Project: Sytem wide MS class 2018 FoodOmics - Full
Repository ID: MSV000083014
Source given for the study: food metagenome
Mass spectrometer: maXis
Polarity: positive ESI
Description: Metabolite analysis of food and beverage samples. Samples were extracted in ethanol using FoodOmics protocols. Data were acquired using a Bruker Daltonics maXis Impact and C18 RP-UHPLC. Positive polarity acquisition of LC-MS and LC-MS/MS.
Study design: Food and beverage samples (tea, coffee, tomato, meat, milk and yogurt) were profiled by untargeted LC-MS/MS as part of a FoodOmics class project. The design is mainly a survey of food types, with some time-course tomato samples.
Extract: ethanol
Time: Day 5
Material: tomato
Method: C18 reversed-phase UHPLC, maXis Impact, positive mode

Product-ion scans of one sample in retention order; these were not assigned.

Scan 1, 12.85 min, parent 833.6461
[
- 90.9785 / 27
- 226.9522 / 85
- 541.9352 / 32
- 769.4852 / 45
- 833.6470 / 999
]

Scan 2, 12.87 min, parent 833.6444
[
- 226.9503 / 63
- 362.9275 / 41
- 541.9349 / 40
- 830.0620 / 29
- 831.6351 / 31
- 833.6472 / 999
]

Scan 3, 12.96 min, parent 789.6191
[
- 158.9621 / 56
- 187.0360 / 218
- 226.9519 / 112
- 317.8737 / 46
- 558.8368 / 61
- 626.8290 / 59
- 764.1843 / 74
- 787.5943 / 652
- 789.6182 / 999
]

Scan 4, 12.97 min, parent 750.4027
[
- 148.9982 / 67
- 368.9494 / 36
- 621.4858 / 70
- 709.3817 / 999
- 710.3833 / 441
- 711.3832 / 424
- 712.3862 / 120
- 747.4941 / 65
- 748.4945 / 43
]

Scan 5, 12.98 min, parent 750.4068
[
- 148.9987 / 82
- 158.9655 / 43
- 226.9514 / 51
- 368.9515 / 35
- 709.3845 / 999
- 710.3853 / 511
- 711.3793 / 448
- 712.3835 / 164
- 713.3815 / 42
- 747.4892 / 71
]

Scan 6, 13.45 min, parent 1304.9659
[
- 622.0282 / 35
- 681.9492 / 26
- 701.9618 / 999
- 702.9648 / 107
- 703.9595 / 524
- 704.9603 / 64
- 711.9609 / 96
- 713.9554 / 48
- 739.9657 / 26
- 1304.9688 / 114
]

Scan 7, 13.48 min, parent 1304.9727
[
- 681.9601 / 23
- 701.9623 / 999
- 702.9630 / 89
- 703.9585 / 281
- 704.9653 / 48
- 711.9573 / 71
- 712.9625 / 23
- 713.9644 / 41
- 1304.9720 / 133
]
